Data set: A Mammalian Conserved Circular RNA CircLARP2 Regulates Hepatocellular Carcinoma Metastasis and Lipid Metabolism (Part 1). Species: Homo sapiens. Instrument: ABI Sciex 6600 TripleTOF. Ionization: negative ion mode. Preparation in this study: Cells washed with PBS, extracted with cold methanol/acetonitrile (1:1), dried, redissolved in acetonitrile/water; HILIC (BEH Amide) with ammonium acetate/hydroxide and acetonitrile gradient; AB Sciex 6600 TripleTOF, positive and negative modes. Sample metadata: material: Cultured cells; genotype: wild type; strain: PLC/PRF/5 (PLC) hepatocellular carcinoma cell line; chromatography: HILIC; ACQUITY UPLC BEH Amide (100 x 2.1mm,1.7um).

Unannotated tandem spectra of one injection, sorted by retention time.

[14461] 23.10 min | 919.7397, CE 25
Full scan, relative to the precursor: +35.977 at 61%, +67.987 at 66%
(95.9944, 75);
(112.9850, 100);
(488.8212, 75);
(661.9450, 74);
(710.4305, 85)

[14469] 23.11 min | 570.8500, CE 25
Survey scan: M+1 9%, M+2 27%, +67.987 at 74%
(174.9561, 34);
(288.9383, 4);
(304.9153, 100);
(366.8945, 4);
(434.8751, 33)

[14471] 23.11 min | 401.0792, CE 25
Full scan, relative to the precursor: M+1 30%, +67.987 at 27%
(112.9849, 91);
(174.9560, 27);
(196.8865, 25);
(248.9033, 50);
(263.8940, 24);
(264.8763, 40);
(264.9361, 25);
(270.8875, 31);
(313.1030, 27);
(331.1100, 100);
(341.8084, 27);
(357.0910, 89)

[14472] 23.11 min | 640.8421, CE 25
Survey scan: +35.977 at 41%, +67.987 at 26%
(77.9020, 58);
(164.9264, 55);
(174.9559, 88);
(191.0511, 51);
(436.8197, 100);
(487.1831, 56);
(512.9258, 55);
(518.2548, 63);
(588.3826, 60)

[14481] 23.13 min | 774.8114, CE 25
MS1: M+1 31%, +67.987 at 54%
(112.9850, 37);
(120.1359, 15);
(174.9563, 30);
(215.9263, 27);
(294.8496, 15);
(304.9165, 80);
(434.8728, 100);
(638.7747, 20)

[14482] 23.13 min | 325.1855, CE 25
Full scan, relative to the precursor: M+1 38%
(82.9984, 5);
(126.8719, 6);
(126.9043, 11);
(145.9409, 7);
(146.9605, 14);
(174.1126, 6);
(174.9558, 33);
(178.9484, 8);
(189.0078, 34);
(282.8811, 8);
(325.1851, 100)

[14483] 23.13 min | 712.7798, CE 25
(99.0588, 7);
(112.9851, 20);
(174.9558, 16);
(220.8050, 6);
(304.9150, 100);
(365.2211, 8);
(372.9035, 24);
(440.8325, 9);
(440.8941, 12);
(508.8171, 14);
(572.9412, 8)

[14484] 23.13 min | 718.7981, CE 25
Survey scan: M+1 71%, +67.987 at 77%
(106.9510, 33);
(112.9849, 100);
(133.9330, 37);
(174.9562, 78);
(217.9652, 39);
(242.9437, 90);
(304.9171, 91);
(310.9302, 45);
(337.9402, 36);
(342.1267, 35);
(378.8605, 61);
(446.8464, 59);
(634.1824, 46)

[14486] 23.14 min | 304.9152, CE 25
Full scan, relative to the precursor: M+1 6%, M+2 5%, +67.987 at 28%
(146.9608, 17);
(174.9559, 100)

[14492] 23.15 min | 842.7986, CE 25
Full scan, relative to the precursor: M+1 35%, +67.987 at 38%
(129.0514, 30);
(213.7823, 100);
(231.0561, 31);
(262.9078, 34);
(304.9161, 65);
(434.8707, 59);
(437.3502, 38);
(534.8784, 34);
(688.3984, 36)

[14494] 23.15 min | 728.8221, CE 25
(112.9848, 81);
(129.9747, 33);
(174.9561, 39);
(242.9446, 34);
(289.0248, 30);
(304.9153, 100);
(377.7473, 29);
(388.8903, 39);
(427.9471, 30);
(649.1197, 31)

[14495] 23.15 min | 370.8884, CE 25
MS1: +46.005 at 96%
(104.9613, 17);
(165.0715, 15);
(166.9235, 100);
(174.9564, 63);
(217.9700, 25);
(234.9132, 27)

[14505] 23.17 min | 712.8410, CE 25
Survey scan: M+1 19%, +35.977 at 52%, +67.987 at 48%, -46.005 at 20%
(112.9849, 29);
(174.9566, 15);
(214.8666, 15);
(240.2078, 7);
(259.7682, 8);
(288.9381, 10);
(304.9146, 100);
(372.9030, 13);
(440.8321, 11);
(508.8211, 9)

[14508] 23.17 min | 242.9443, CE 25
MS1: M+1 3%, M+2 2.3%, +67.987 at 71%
(146.9608, 26);
(174.9559, 100)

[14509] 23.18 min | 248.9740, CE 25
(112.9849, 86);
(180.9099, 44);
(198.9214, 5);
(248.9740, 100)

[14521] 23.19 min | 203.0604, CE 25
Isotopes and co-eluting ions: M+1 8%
(114.9379, 7);
(118.9658, 10);
(156.9991, 4);
(158.9971, 5);
(161.0129, 100);
(203.0605, 24)

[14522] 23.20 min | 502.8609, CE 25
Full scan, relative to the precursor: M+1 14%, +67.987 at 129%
(174.9560, 54);
(214.1249, 8);
(304.9153, 100);
(304.9542, 6);
(371.9712, 5);
(434.8729, 11)

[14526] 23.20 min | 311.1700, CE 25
(146.9608, 9);
(174.9559, 100);
(282.8788, 8);
(311.1699, 5)

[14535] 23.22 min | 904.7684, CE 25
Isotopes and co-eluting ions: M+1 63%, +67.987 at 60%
(78.7693, 50);
(84.3575, 42);
(112.9849, 59);
(133.2181, 48);
(213.8190, 100);
(564.8366, 87)

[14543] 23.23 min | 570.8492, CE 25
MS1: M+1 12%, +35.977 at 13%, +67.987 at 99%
(174.9559, 35);
(304.9149, 100);
(434.8737, 31)

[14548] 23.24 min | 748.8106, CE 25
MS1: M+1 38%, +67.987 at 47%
(95.0681, 24);
(112.9853, 54);
(174.9563, 26);
(278.9172, 28);
(304.9187, 27);
(332.1100, 21);
(408.8734, 100);
(409.3475, 24);
(476.8604, 69)

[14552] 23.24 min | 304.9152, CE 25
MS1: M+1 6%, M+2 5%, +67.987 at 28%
(146.9608, 17);
(174.9559, 100)

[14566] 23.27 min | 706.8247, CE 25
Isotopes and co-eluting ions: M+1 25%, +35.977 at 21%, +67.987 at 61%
(112.9850, 22);
(174.9563, 25);
(278.2899, 10);
(304.9148, 100);
(376.7567, 8);
(434.8736, 94);
(502.8683, 10);
(570.7848, 11)

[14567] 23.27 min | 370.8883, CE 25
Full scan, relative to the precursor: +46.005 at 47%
(150.1730, 15);
(166.9241, 100);
(174.9562, 52);
(234.9120, 28);
(283.1411, 14);
(301.8981, 27)

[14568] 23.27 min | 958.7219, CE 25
(83.9982, 79);
(112.9854, 78);
(202.1230, 100);
(372.6918, 99);
(922.4008, 85)

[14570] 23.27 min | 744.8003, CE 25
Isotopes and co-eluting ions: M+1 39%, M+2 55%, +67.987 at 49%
(102.9563, 38);
(112.9852, 100);
(119.1123, 37);
(126.0644, 38);
(404.8615, 48);
(448.4066, 38);
(472.8549, 90);
(540.8349, 79)

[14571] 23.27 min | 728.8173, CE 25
(112.9851, 100);
(172.1270, 35);
(174.9553, 69);
(304.9160, 100);
(524.7855, 34)

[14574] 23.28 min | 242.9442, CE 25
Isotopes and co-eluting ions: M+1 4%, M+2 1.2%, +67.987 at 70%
(146.9608, 27);
(174.9559, 100)

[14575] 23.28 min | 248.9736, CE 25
(112.9850, 74);
(180.9100, 40);
(248.9741, 100)

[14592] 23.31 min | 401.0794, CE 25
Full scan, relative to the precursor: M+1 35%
(78.0459, 19);
(112.9849, 100);
(154.8582, 20);
(174.9564, 31);
(177.8226, 20);
(248.9034, 33);
(264.8761, 50);
(264.9354, 31);
(301.8991, 25);
(313.0998, 62);
(326.2361, 22);
(331.1104, 95);
(350.8705, 25);
(357.0923, 58)

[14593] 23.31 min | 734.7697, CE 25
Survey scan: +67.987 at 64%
(79.9019, 32);
(112.9849, 100);
(153.9424, 32);
(174.9549, 40);
(301.9026, 33);
(382.2186, 38);
(511.0617, 33);
(637.1102, 36);
(644.3706, 38)

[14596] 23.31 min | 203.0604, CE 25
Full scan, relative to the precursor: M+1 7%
(114.9380, 7);
(118.9657, 11);
(158.9976, 4);
(161.0130, 100);
(203.0605, 26)

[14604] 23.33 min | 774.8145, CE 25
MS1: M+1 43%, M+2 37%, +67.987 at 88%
(112.9855, 34);
(174.9564, 14);
(278.9181, 15);
(301.9535, 24);
(304.9154, 70);
(434.8738, 100);
(502.8647, 21)

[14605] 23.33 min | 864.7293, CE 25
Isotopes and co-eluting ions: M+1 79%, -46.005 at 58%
(100.9849, 69);
(112.9849, 100);
(289.8817, 71);
(319.2054, 77);
(388.7807, 72)

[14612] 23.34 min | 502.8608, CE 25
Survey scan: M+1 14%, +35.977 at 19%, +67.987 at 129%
(174.9563, 48);
(304.9149, 100);
(434.8748, 11)

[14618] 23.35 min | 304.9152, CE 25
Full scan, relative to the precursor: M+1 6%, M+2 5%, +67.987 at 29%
(146.9608, 16);
(174.9559, 100)

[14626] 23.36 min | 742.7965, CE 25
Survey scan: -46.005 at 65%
(88.9286, 36);
(112.9847, 94);
(121.0533, 40);
(135.8342, 40);
(174.9556, 45);
(270.3028, 38);
(278.9159, 62);
(301.9485, 74);
(408.8752, 67);
(538.8344, 100)

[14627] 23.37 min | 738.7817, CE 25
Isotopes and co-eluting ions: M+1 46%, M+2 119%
(102.9568, 39);
(112.9850, 100);
(174.9560, 59);
(217.9657, 40);
(242.9196, 38);
(304.9168, 56);
(398.8441, 45);
(457.6695, 37)

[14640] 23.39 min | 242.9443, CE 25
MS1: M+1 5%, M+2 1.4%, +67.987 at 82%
(146.9608, 27);
(174.9560, 100)

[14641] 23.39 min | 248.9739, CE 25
(112.9850, 91);
(180.9128, 43);
(198.9232, 4);
(248.9741, 100)
